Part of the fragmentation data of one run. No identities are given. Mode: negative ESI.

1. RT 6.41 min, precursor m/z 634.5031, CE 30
203.110 100
413.454 72
611.486 66
230.868 63
150.905 60

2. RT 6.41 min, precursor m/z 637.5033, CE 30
505.321 100
202.295 24
77.391 18
95.941 18
606.607 17
268.505 16
215.282 16
86.346 15

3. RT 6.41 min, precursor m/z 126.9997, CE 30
90.128 100

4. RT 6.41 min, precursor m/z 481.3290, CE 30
391.234 100
106.152 60
172.832 55
101.864 49

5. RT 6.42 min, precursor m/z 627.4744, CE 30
196.787 100
304.211 23
231.811 15
192.975 15
441.954 14
599.012 13
88.898 12

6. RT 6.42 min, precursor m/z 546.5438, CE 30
264.288 100
281.248 15
201.275 4
95.113 3

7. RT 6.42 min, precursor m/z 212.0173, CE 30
148.112 100
146.096 48
92.049 32
141.000 31
136.042 25
156.011 20
134.026 5

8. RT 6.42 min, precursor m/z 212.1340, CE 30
148.112 100
146.096 55
141.000 35
92.049 31
136.042 26
156.011 24
212.136 8
134.027 5

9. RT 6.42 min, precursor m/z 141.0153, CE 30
109.769 100
84.255 97

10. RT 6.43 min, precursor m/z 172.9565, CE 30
154.946 100
172.956 20

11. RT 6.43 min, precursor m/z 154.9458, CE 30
154.946 100
72.991 2
137.819 1
151.821 1

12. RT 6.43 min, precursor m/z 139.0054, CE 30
96.958 100
139.006 29
80.237 4
136.039 3

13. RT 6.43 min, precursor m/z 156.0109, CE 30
156.011 100
92.049 50
79.980 3
78.972 3

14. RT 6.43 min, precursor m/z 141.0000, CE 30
86.076 100
140.998 99
122.128 97
104.057 97
118.890 95
74.064 94
112.121 89
113.062 88
82.895 88
87.124 86
119.003 84
104.881 84
124.059 81
110.849 79
109.906 79
103.932 74

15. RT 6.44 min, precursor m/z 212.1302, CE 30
148.112 100
146.096 45
141.000 32
92.049 31
156.011 24
136.042 22

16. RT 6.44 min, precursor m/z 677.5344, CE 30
93.804 100
491.835 96
89.114 95
155.536 92
72.535 87
164.777 87

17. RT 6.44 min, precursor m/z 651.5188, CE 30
199.491 100
643.678 29
97.395 26
95.490 25
166.653 24
188.586 24

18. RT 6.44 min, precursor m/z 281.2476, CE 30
281.248 100
281.338 1

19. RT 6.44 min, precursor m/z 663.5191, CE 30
450.981 100
203.108 99
312.107 91
91.061 83

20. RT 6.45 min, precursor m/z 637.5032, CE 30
505.323 100
217.004 18
425.497 16
186.045 16
255.171 15
85.102 13

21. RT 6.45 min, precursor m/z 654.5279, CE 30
200.919 100
607.925 63
256.175 62
161.216 51
119.605 49

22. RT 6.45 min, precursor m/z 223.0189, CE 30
141.015 100
141.051 5
203.104 4
116.971 3
110.001 3
113.020 3

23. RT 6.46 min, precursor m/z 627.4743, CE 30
190.027 100
558.444 97
109.881 94
614.626 92

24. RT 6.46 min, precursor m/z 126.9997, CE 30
104.818 100
97.711 100

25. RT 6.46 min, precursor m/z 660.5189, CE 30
496.833 100
401.687 82
209.199 80
421.426 73
571.841 71
465.198 67
163.164 66

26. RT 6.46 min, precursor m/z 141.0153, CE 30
99.284 100
71.893 87
86.480 86
101.438 82
96.262 81
111.138 75
74.149 70

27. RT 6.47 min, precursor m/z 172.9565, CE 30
154.946 100
172.956 20

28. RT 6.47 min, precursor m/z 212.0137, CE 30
148.112 100
146.096 50
141.000 32
92.049 31
136.042 24
156.011 21
134.026 6

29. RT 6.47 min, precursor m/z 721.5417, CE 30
281.248 100
279.232 100
280.234 6
117.035 6
515.682 4
379.265 4
255.834 4
398.345 3

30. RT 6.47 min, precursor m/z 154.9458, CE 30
154.946 100
149.581 2
85.871 2

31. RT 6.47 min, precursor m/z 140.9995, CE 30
85.631 100
87.864 88
137.455 87

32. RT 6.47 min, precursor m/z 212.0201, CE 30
148.112 100
146.096 47
141.000 31
92.049 30
136.042 23
156.011 22
134.026 5

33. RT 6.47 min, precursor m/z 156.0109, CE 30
156.011 100
92.049 49
79.980 3
78.972 3

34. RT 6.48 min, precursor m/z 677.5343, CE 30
304.204 100
84.201 54
131.709 48
88.172 41

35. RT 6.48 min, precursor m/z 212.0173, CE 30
148.112 100
146.096 48
141.000 35
92.049 32
136.042 25
156.011 22
212.014 8
134.026 6

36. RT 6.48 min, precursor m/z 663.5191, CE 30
199.477 100
199.495 70
143.604 49

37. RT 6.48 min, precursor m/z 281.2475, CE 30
281.248 100
281.174 1
281.339 1
281.322 1
281.110 1

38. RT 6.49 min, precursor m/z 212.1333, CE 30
148.112 100
146.096 44
92.049 32
141.000 31
136.042 25
156.011 23
134.027 7
212.134 7

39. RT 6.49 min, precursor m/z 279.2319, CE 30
279.232 100
279.159 1

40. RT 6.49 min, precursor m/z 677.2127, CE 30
304.206 100
620.447 55
622.706 52
306.933 46
443.544 46

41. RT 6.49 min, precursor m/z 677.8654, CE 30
304.222 100
289.930 48
304.186 48
116.087 47
342.272 45
396.017 43
245.202 41

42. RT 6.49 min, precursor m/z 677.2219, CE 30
281.248 100
128.076 46
279.232 46
157.227 34

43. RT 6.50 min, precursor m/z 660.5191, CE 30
202.294 100
237.653 78
178.919 73
261.488 66
168.055 65
188.395 63
91.840 59

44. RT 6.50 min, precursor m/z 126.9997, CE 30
117.410 100
88.309 97

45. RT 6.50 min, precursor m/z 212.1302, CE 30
148.112 100
146.096 47
141.000 31
92.049 31
136.042 25
156.011 25
134.026 5

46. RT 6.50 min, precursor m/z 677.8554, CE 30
203.105 100
449.819 83
134.024 81
566.869 79

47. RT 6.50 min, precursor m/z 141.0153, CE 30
124.665 100
90.734 99
128.734 96
138.100 88

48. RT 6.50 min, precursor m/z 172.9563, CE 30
154.946 100
172.956 20

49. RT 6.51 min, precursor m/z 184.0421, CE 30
184.042 100
166.032 10
76.968 5
94.979 2
182.026 2
142.098 1

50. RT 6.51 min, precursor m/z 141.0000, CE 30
109.797 100

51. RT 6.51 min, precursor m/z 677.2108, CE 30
189.584 100
230.560 83
285.274 78
99.296 76
77.195 75
88.573 72
169.922 71
83.579 65

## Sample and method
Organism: Homo sapiens
Instrument: Thermo Q Exactive Plus Orbitrap
Preparation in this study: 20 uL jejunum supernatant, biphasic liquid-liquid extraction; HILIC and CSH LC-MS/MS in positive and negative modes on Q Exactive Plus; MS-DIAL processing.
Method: CSH, negative mode
Time: time point 8
Material: jejunum lumen supernatant
Run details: factor: Time point 8
Project: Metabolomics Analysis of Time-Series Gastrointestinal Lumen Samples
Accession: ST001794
